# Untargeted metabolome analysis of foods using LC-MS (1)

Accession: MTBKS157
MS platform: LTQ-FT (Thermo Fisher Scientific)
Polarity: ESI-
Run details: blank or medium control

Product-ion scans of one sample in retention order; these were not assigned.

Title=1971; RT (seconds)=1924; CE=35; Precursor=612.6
|m/z|Relative intensity|
|:---|:---|
|520.6|17|
|543.6|31|
|550.8|21|
|553.8|50|
|568.6|50|
|569.4|29|
|584.0|40|
|589.4|70|
|590.3|100|
|594.8|6|
|595.9|23|
|603.3|31|
|612.7|36|

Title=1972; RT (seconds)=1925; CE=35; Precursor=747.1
|m/z|Relative intensity|
|:---|:---|
|630.2|9|
|691.4|29|
|699.8|10|
|700.7|78|
|701.8|100|
|723.9|41|
|728.8|9|
|739.6|29|

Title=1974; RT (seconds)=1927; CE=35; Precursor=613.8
|m/z|Relative intensity|
|:---|:---|
|373.4|13|
|467.7|16|
|472.2|19|
|552.0|21|
|557.4|13|
|561.0|32|
|567.9|100|
|582.2|21|
|589.9|33|
|595.9|67|
|596.8|17|
|604.8|48|

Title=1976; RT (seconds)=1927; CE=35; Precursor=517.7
|m/z|Relative intensity|
|:---|:---|
|243.0|5|
|276.1|41|
|369.5|24|
|383.3|18|
|443.8|12|
|471.7|100|
|474.0|42|
|485.3|10|
|498.5|53|
|499.6|18|
|509.5|13|

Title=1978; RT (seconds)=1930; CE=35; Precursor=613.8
|m/z|Relative intensity|
|:---|:---|
|540.4|20|
|550.8|19|
|567.9|25|
|570.5|100|
|582.1|21|
|605.6|26|
|613.9|10|

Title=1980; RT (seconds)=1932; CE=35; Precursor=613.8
|m/z|Relative intensity|
|:---|:---|
|498.2|34|
|542.2|45|
|567.8|34|
|569.5|49|
|577.0|22|
|583.5|38|
|584.8|61|
|590.6|100|
|595.7|24|

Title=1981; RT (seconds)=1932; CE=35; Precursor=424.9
|m/z|Relative intensity|
|:---|:---|
|251.3|31|
|266.4|15|
|329.2|79|
|330.8|32|
|363.3|35|
|367.3|20|
|379.0|67|
|380.8|100|
|382.1|18|
|402.6|41|
|403.4|18|
|407.0|64|
|416.2|10|
|422.8|10|

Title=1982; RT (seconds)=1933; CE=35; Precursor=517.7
|m/z|Relative intensity|
|:---|:---|
|260.6|88|
|405.9|17|
|463.4|26|
|471.9|40|
|473.5|82|
|474.4|18|
|487.4|86|
|494.8|58|
|499.3|69|
|499.9|52|
|509.0|100|

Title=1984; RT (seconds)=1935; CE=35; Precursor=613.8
|m/z|Relative intensity|
|:---|:---|
|480.0|23|
|491.4|53|
|542.6|92|
|552.7|51|
|567.0|16|
|567.6|88|
|570.1|18|
|576.6|36|
|582.9|33|
|585.6|74|
|595.8|100|
|598.6|49|
|599.4|26|
|600.1|63|
|604.6|64|

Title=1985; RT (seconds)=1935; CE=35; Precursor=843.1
|m/z|Relative intensity|
|:---|:---|
|796.4|44|
|824.6|100|
|825.6|56|
|826.9|22|
|828.7|15|
|837.6|6|

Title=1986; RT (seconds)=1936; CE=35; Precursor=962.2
|m/z|Relative intensity|
|:---|:---|
|681.2|30|
|853.2|42|
|906.5|100|
|916.3|52|
|918.3|60|
|944.5|40|
|962.3|35|

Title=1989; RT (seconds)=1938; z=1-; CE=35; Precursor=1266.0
|m/z|Relative intensity|
|:---|:---|
|1005.9|3|
|1105.9|100|
|1232.7|5|
|1247.7|69|

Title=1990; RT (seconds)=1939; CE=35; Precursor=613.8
|m/z|Relative intensity|
|:---|:---|
|443.0|26|
|513.1|18|
|523.9|22|
|524.8|14|
|533.1|49|
|540.1|11|
|548.0|71|
|549.2|22|
|553.1|16|
|567.5|15|
|568.2|40|
|580.6|31|
|590.3|72|
|591.0|100|
|595.3|67|
|596.3|50|
|605.3|96|
|614.0|12|

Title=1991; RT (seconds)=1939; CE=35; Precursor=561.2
|m/z|Relative intensity|
|:---|:---|
|394.8|4|
|400.8|16|
|473.0|14|
|492.9|34|
|502.0|19|
|514.9|100|
|516.9|48|
|524.8|8|
|526.1|6|
|529.9|4|
|532.8|9|
|538.0|33|
|539.9|14|
|543.1|26|
|543.8|5|
|546.4|5|
|552.0|15|
|560.8|12|

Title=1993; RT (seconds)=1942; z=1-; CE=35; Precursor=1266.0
|m/z|Relative intensity|
|:---|:---|
|906.0|9|
|1006.2|5|
|1105.9|100|

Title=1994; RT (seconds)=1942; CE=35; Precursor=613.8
|m/z|Relative intensity|
|:---|:---|
|464.0|10|
|502.3|53|
|512.0|40|
|515.3|25|
|567.1|25|
|567.7|40|
|581.2|100|
|594.3|45|
|595.8|8|
|599.7|16|
|613.8|14|

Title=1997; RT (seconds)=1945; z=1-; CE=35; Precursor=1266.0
|m/z|Relative intensity|
|:---|:---|
|905.9|6|
|1006.1|5|
|1106.0|100|

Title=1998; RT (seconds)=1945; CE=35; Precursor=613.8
|m/z|Relative intensity|
|:---|:---|
|495.3|38|
|522.7|6|
|523.7|7|
|541.2|39|
|567.8|80|
|570.6|9|
|581.2|43|
|584.2|16|
|591.8|41|
|594.8|26|
|595.8|100|
|601.5|9|
|605.0|8|

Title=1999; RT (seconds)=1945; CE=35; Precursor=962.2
|m/z|Relative intensity|
|:---|:---|
|954.2|100|

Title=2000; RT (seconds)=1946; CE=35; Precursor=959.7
|m/z|Relative intensity|
|:---|:---|
|747.4|43|
|866.7|22|
|874.9|42|
|888.5|100|
|923.9|56|
|950.0|60|

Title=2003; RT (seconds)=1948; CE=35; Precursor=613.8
|m/z|Relative intensity|
|:---|:---|
|303.4|30|
|517.2|8|
|548.9|6|
|550.1|30|
|567.2|100|
|568.2|12|
|569.9|30|
|570.9|53|
|571.9|22|
|590.2|26|
|591.7|13|
|594.1|11|
|595.2|14|
|596.3|70|
|604.4|11|
|606.2|95|

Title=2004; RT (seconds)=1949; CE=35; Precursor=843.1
|m/z|Relative intensity|
|:---|:---|
|779.7|27|
|796.4|20|
|798.4|67|
|813.9|12|
|819.5|100|
|824.0|16|
|827.8|78|
|833.8|16|

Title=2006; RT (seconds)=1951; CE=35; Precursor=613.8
|m/z|Relative intensity|
|:---|:---|
|261.2|14|
|398.4|28|
|517.9|6|
|521.7|12|
|545.5|11|
|555.1|82|
|567.8|60|
|581.2|14|
|590.8|40|
|591.8|23|
|596.2|24|
|604.6|100|

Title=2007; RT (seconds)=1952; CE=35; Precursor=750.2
|m/z|Relative intensity|
|:---|:---|
|617.9|7|
|653.6|14|
|696.6|19|
|703.6|35|
|711.5|11|
|723.2|87|
|728.4|37|
|731.4|15|
|735.0|100|

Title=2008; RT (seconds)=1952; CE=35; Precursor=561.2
|m/z|Relative intensity|
|:---|:---|
|429.9|20|
|460.2|12|
|472.1|17|
|474.1|22|
|489.9|64|
|493.7|24|
|495.2|14|
|496.8|39|
|499.1|13|
|514.9|23|
|516.8|32|
|517.6|12|
|524.8|10|
|537.4|11|
|538.4|100|
|543.0|49|
|551.9|16|
|553.4|14|

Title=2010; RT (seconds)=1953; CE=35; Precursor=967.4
|m/z|Relative intensity|
|:---|:---|
|724.8|51|
|763.2|21|
|805.9|67|
|807.1|49|
|944.9|56|
|949.4|100|
|950.8|11|
|952.5|46|

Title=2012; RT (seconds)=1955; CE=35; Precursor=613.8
|m/z|Relative intensity|
|:---|:---|
|493.2|100|
|556.5|79|
|567.3|29|
|569.6|72|
|584.9|19|
|604.1|22|

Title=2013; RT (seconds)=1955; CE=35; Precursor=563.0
|m/z|Relative intensity|
|:---|:---|
|260.4|7|
|275.0|11|
|309.3|7|
|329.1|5|
|402.7|4|
|462.6|8|
|465.3|11|
|494.7|13|
|499.5|20|
|514.4|9|
|517.0|41|
|528.5|41|
|532.0|7|
|532.7|7|
|545.0|100|
|562.7|11|

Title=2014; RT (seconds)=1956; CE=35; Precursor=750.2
|m/z|Relative intensity|
|:---|:---|
|604.4|44|
|635.9|37|
|670.8|30|
|686.8|100|
|704.0|16|
|706.2|25|
|728.0|38|
|740.7|62|

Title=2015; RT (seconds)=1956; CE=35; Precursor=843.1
|m/z|Relative intensity|
|:---|:---|
|781.0|18|
|807.2|35|
|825.8|100|
